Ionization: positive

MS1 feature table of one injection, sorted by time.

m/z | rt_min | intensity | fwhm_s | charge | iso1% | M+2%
236.995 | 0.49 | 3.0e3 | 3 | - | - | -
346.042 | 0.49 | 8.9e3 | 4 | 1 | 12 | -
309.097 | 0.49 | 6.8e3 | 3 | - | - | -
266.888 | 0.49 | 2.6e3 | 3 | - | - | -
214.918 | 0.51 | 1.0e4 | 6 | - | - | -
255.945 | 0.51 | 4.2e3 | 6 | - | - | -
646.036 | 0.51 | 3.4e3 | 6 | 1 | 26 | -
220.026 | 0.51 | 3.3e3 | 4 | - | - | -
145.000 | 0.51 | 3.0e3 | 4 | - | - | -
123.040 | 0.51 | 5.9e3 | 7 | - | - | -
146.028 | 0.51 | 5.2e3 | 4 | - | - | -
156.042 | 0.51 | 4.6e3 | 7 | 2 | 10 | -
257.979 | 0.51 | 4.0e3 | 4 | - | - | -
108.537 | 0.51 | 2.9e3 | 7 | - | - | -
290.948 | 0.51 | 2.6e3 | 4 | - | - | -
255.003 | 0.52 | 4.2e3 | 6 | - | - | -
258.130 | 0.52 | 3.4e3 | 3 | - | - | -
141.001 | 0.52 | 1.4e4 | 2 | - | - | -
77.039 | 0.52 | 1.3e4 | 2 | - | - | -
88.022 | 0.52 | 9.9e3 | 1 | - | - | -
151.036 | 0.52 | 6.6e3 | 7 | - | - | -
280.096 | 0.52 | 6.6e3 | 1 | - | - | -
375.218 | 0.52 | 2.8e3 | 1 | - | - | -
132.904 | 0.52 | 2.8e3 | 4 | - | - | -
160.134 | 0.53 | 1.3e4 | 2 | 1 | 8 | -
136.061 | 0.53 | 9.8e3 | 2 | - | - | -
159.969 | 0.53 | 9.2e3 | 8 | - | - | -
174.040 | 0.53 | 5.6e3 | 2 | - | - | -
190.010 | 0.53 | 3.9e3 | 2 | - | - | -
315.055 | 0.53 | 3.4e3 | 2 | - | - | -
202.039 | 0.53 | 5.2e3 | 2 | - | - | -
317.983 | 0.53 | 2.9e3 | 2 | - | - | -
515.144 | 0.54 | 7.9e3 | 2 | 2 | 45 | -
186.112 | 0.54 | 1.5e4 | 1 | - | - | -
348.069 | 0.54 | 7.3e3 | 2 | - | - | -
361.184 | 0.54 | 5.4e3 | 2 | - | - | -
112.050 | 0.54 | 5.0e3 | 2 | - | - | -
390.232 | 0.54 | 3.6e3 | 2 | - | - | -
327.065 | 0.54 | 2.7e3 | 2 | - | - | -
254.001 | 0.54 | 2.7e3 | 2 | - | - | -
154.990 | 0.55 | 7.7e3 | 164 | - | - | -
167.510 | 0.55 | 6.8e3 | 3 | - | - | -
596.167 | 0.55 | 4.8e3 | 3 | 2 | 57 | -
192.159 | 0.55 | 4.7e3 | 2 | - | - | -
320.978 | 0.55 | 3.5e3 | 3 | - | - | -
193.928 | 0.55 | 2.6e3 | 3 | - | - | -
152.002 | 0.55 | 1.4e4 | 2 | 1 | 7 | -
201.007 | 0.55 | 1.4e4 | 2 | - | - | -
226.961 | 0.55 | 1.3e4 | 3 | - | - | -
110.974 | 0.55 | 1.1e4 | 3 | - | - | -
234.028 | 0.55 | 1.1e4 | 3 | - | - | -
139.018 | 0.55 | 9.3e3 | 8 | - | - | -
393.001 | 0.55 | 7.7e3 | 3 | 1 | 11 | -
365.008 | 0.55 | 4.8e3 | 4 | - | - | -
377.026 | 0.55 | 4.4e3 | 2 | - | - | -
249.046 | 0.55 | 3.8e3 | 12 | 1 | 23 | -
320.982 | 0.55 | 3.5e3 | 3 | - | - | -
252.055 | 0.55 | 2.7e3 | 3 | - | - | -
293.070 | 0.55 | 2.5e3 | 2 | - | - | -
278.054 | 0.56 | 1.4e4 | 2 | - | - | -
136.024 | 0.56 | 9.2e3 | 2 | - | - | -
154.035 | 0.56 | 4.7e3 | 3 | - | - | -
173.012 | 0.56 | 4.0e3 | 2 | - | - | -
316.990 | 0.56 | 3.8e3 | 3 | - | - | -
297.015 | 0.56 | 3.3e3 | 2 | - | - | -
249.049 | 0.56 | 3.2e3 | 3 | - | - | -
172.045 | 0.56 | 3.2e3 | 2 | - | - | -
223.011 | 0.56 | 3.2e3 | 1 | - | - | -
252.051 | 0.56 | 3.0e3 | 2 | - | - | -
252.988 | 0.56 | 2.9e3 | 2 | - | - | -
354.941 | 0.56 | 2.8e3 | 3 | - | - | -
353.011 | 0.56 | 2.6e3 | 2 | - | - | -
414.984 | 0.56 | 2.6e3 | 2 | - | - | -
191.980 | 0.56 | 2.6e3 | 3 | - | - | -
145.048 | 0.56 | 1.2e4 | 3 | - | - | -
302.970 | 0.56 | 1.1e4 | 3 | 1 | 9 | -
374.204 | 0.56 | 1.0e4 | 2 | 1 | 18 | -
158.504 | 0.56 | 6.4e3 | 3 | - | - | -
231.082 | 0.56 | 4.0e3 | 2 | 1 | 22 | -
183.006 | 0.56 | 2.5e3 | 2 | - | - | -
145.051 | 0.57 | 1.1e4 | 3 | - | - | -
362.010 | 0.57 | 6.4e3 | 5 | 1 | 17 | -
96.045 | 0.57 | 3.9e3 | 2 | - | - | -
301.502 | 0.58 | 2.5e3 | 3 | - | - | -
368.022 | 0.59 | 3.9e3 | 5 | - | - | -
474.015 | 0.59 | 2.8e3 | 3 | - | - | -
233.059 | 0.59 | 1.3e4 | 3 | - | - | -
347.039 | 0.59 | 7.4e3 | 2 | - | - | -
324.044 | 0.59 | 7.3e3 | 2 | 1 | 13 | -
291.063 | 0.59 | 5.5e3 | 2 | 1 | 19 | -
173.522 | 0.60 | 1.4e4 | 3 | 2 | 12 | -
444.010 | 0.60 | 1.2e4 | 3 | 1 | 15 | 10
653.122 | 0.60 | 1.1e4 | 2 | 1 | 23 | 10
308.409 | 0.60 | 5.9e3 | 2 | - | - | -
691.064 | 0.60 | 4.2e3 | 2 | 1 | 26 | 17
348.037 | 0.60 | 4.0e3 | 2 | - | - | -
290.079 | 0.60 | 3.6e3 | 3 | - | - | -
216.017 | 0.60 | 3.3e3 | 3 | - | - | -
364.046 | 0.60 | 3.2e3 | 4 | - | - | -
675.098 | 0.60 | 3.1e3 | 3 | 1 | 28 | -
